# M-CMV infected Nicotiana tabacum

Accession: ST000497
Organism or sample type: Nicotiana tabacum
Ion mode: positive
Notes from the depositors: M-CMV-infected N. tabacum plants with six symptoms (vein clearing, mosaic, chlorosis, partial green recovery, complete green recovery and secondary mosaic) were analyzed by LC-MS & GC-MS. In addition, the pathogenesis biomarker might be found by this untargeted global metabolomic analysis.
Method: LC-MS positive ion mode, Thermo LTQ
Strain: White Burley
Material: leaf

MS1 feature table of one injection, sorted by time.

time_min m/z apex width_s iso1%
5.51 745.7 3.2e5 2 40
5.51 542.6 2.7e5 2 23
5.51 827.7 6.4e4 2 74
5.52 740.4 8.3e4 2 40
5.52 318.2 6.6e4 4 -
5.52 393.3 6.5e4 2 19
5.52 893.7 6.3e4 3 -
5.52 478.4 5.8e4 1 -
5.52 654.3 2.6e5 2 43
5.52 379.2 2.1e5 2 30
5.52 637.5 1.6e5 2 37
5.52 933.8 9.0e4 2 52
5.52 659.6 8.5e4 2 49
5.53 723.8 1.8e5 2 24
5.53 289.3 1.4e5 2 -
5.53 271.3 9.3e4 2 -
5.53 329.4 9.0e4 2 -
5.53 324.3 7.8e4 2 -
5.53 847.8 6.9e4 4 82
5.53 760.8 6.0e4 6 -
5.54 769.8 1.9e6 4 47
5.55 764.4 2.4e6 3 43
5.55 585.6 3.9e5 3 38
5.55 758.7 1.6e5 5 50
5.57 885.8 3.4e5 9 51
5.57 316.3 1.1e5 2 -
5.58 325.3 2.2e5 2 14
5.58 320.2 1.7e5 2 27
5.59 801.8 8.5e4 2 69
5.61 332.2 1.1e5 1 23
5.61 717.7 6.8e4 2 66
5.61 721.8 6.7e4 4 -
5.62 893.7 2.0e5 4 64
5.62 907.7 1.4e5 4 64
5.62 865.7 1.1e5 2 61
5.62 867.6 7.0e4 3 44
5.63 496.6 2.7e5 2 23
5.63 518.5 1.6e5 2 22
5.63 699.7 1.3e5 17 -
5.63 372.2 9.7e4 1 25
5.63 377.5 7.3e4 2 15
5.63 829.8 7.1e4 2 -
5.63 991.8 1.0e5 2 51
5.65 953.8 2.6e5 3 -
5.66 743.7 8.4e4 3 50
5.66 959.9 3.5e6 3 50
5.66 954.5 1.5e6 3 59
5.66 613.7 2.3e5 2 43
5.67 444.2 1.0e5 3 32
5.68 536.2 1.7e5 2 54
5.69 412.3 9.4e4 2 45
5.70 797.8 1.2e5 3 48
5.71 785.8 1.7e5 2 50
5.71 915.9 7.4e4 4 54
5.72 829.8 3.5e5 2 53
5.72 601.6 1.7e5 2 49
5.73 256.3 3.0e5 2 19
5.73 306.1 1.8e5 2 22
5.73 289.3 1.2e5 2 23
5.73 311.4 6.9e4 2 24
5.73 271.3 6.2e4 6 -
5.73 357.5 6.5e4 2 29
5.74 612.5 6.4e4 7 -
5.74 686.3 6.3e4 5 45
5.75 871.8 1.4e6 8 57
5.75 975.8 1.3e5 3 70
5.75 827.8 8.3e4 3 57
5.75 301.3 6.0e4 11 -
5.76 783.8 1.2e5 2 59
5.76 304.3 8.3e4 5 -
5.76 282.4 2.1e5 2 17
5.76 614.4 1.2e5 9 52
5.76 785.7 9.4e4 3 -
5.77 777.9 2.2e5 5 -
5.77 772.4 1.2e5 5 -
5.77 551.5 7.1e4 2 52
5.78 348.2 3.9e6 2 20
5.78 353.4 3.2e6 2 20
5.78 683.1 2.6e6 2 32
5.78 331.3 4.6e5 2 25
5.78 682.0 3.7e5 2 -
5.78 893.7 2.2e5 8 78
5.78 421.2 1.2e5 2 27
5.78 313.5 1.0e5 2 29
5.78 613.7 7.9e4 3 -
5.78 721.8 7.8e4 8 -
5.80 601.6 1.4e5 2 42
5.80 778.8 1.2e5 5 -
5.80 973.9 5.8e4 2 78
5.81 779.8 1.0e5 6 65
5.81 379.4 8.7e4 3 29
5.81 374.3 8.1e4 2 33
5.83 941.9 1.5e5 6 50
5.83 936.0 1.0e5 5 62
5.83 548.4 6.8e4 2 34
5.86 771.8 1.2e6 4 49
5.86 766.4 7.6e5 3 44
5.86 228.3 9.2e4 2 13
5.87 813.8 4.7e5 2 50
5.87 808.3 2.0e5 2 34
5.87 429.5 1.1e5 3 32
5.88 518.4 8.4e4 4 30
5.88 785.8 5.9e4 4 -
5.88 778.8 5.8e4 3 -
5.92 803.8 9.8e4 5 57
5.93 811.8 3.4e5 3 49
5.93 551.6 3.2e5 2 38
5.93 599.5 1.9e5 2 46
5.93 568.6 1.4e5 3 52
5.93 653.6 7.2e4 2 43
5.94 638.1 6.4e4 1 -
5.95 806.1 1.0e5 4 -
5.96 815.8 7.5e4 2 47
5.97 284.5 3.4e5 2 19
5.97 961.8 1.5e5 2 55
5.97 381.5 8.7e4 2 21
5.97 376.3 7.2e4 2 37
5.97 663.7 5.9e4 3 -
5.99 956.5 8.9e4 5 54
6.00 613.7 5.4e5 2 44
6.00 391.2 3.3e5 2 26
6.01 792.5 4.5e6 3 43
6.01 791.9 1.0e6 2 -
6.01 775.7 8.0e4 3 48
6.02 775.0 1.3e5 2 -
6.02 613.1 6.5e4 2 -
6.02 797.8 2.8e6 5 48
6.02 715.5 2.4e5 4 -
6.02 388.3 5.9e4 3 17
6.04 376.3 4.2e6 2 22
6.04 739.0 3.9e6 2 29
6.04 381.5 2.6e6 2 21
6.04 714.4 6.0e5 3 -
6.04 359.3 4.4e5 2 24
6.04 736.8 2.5e5 3 -
6.04 341.5 8.7e4 2 21
6.04 713.8 8.1e4 3 -
6.04 716.4 6.4e4 4 -
6.05 738.1 3.8e5 2 -
6.06 607.7 1.7e5 2 47
6.06 602.5 3.2e5 3 39
6.07 700.5 1.7e5 4 57
6.08 163.2 6.4e4 3 -
6.08 699.7 6.1e4 4 -
6.09 593.6 1.2e5 2 35
6.11 811.2 1.1e7 2 40
6.11 411.3 4.7e5 3 -
6.11 826.9 2.0e5 3 50
6.11 826.1 1.6e5 2 -
6.11 410.0 1.2e5 3 -
6.11 410.5 1.2e5 4 -
6.12 395.3 1.9e7 2 25
6.12 805.8 1.2e7 3 21
6.12 810.4 1.3e6 3 -
6.12 714.4 9.4e5 2 43
6.12 417.5 6.0e5 3 27
6.12 411.9 5.5e5 2 22
6.12 393.7 1.1e5 3 -
6.12 696.7 1.1e5 2 33
6.12 265.2 6.7e4 2 18
6.12 801.2 6.3e4 2 -
6.13 801.9 1.7e5 4 -
6.14 736.9 8.4e4 2 -
6.15 589.5 1.5e5 3 45
6.15 612.4 7.5e4 4 -
6.16 613.7 1.1e5 4 61
6.17 987.8 6.5e4 3 61
6.18 608.5 6.5e5 4 42
6.19 610.5 3.9e5 6 37
6.19 967.9 1.3e5 4 53
6.19 699.7 9.4e4 4 -
6.20 803.9 6.0e4 4 -
6.21 634.5 2.9e5 4 46
6.22 931.8 3.6e5 2 52
6.22 409.2 9.8e4 3 27
6.22 925.9 6.3e4 2 -
6.23 926.4 2.5e5 3 50
6.23 160.9 8.2e4 10 -
6.23 767.8 7.4e4 1 -
6.25 773.8 4.2e5 4 47
6.25 742.5 8.2e4 3 41
6.26 768.4 9.2e5 4 53
6.26 840.5 8.1e4 4 43
6.26 764.4 7.0e4 2 53
6.26 700.5 3.0e5 9 46
6.26 871.8 1.1e5 4 58
6.27 767.7 9.0e4 4 -
6.28 780.7 2.2e5 3 46
6.31 86.9 1.1e5 6 -
6.31 198.9 7.5e4 24 -
6.32 205.1 7.9e4 16 -
6.32 96.1 1.9e5 5 -
6.35 96.8 1.0e6 14 -
6.36 181.9 9.4e4 8 -
6.38 180.1 8.1e4 32 -
6.41 195.9 2.3e5 20 18
6.42 304.1 8.4e4 50 -
6.48 195.2 6.5e4 11 -
6.53 198.1 7.8e4 29 -
6.56 116.0 6.6e4 26 -
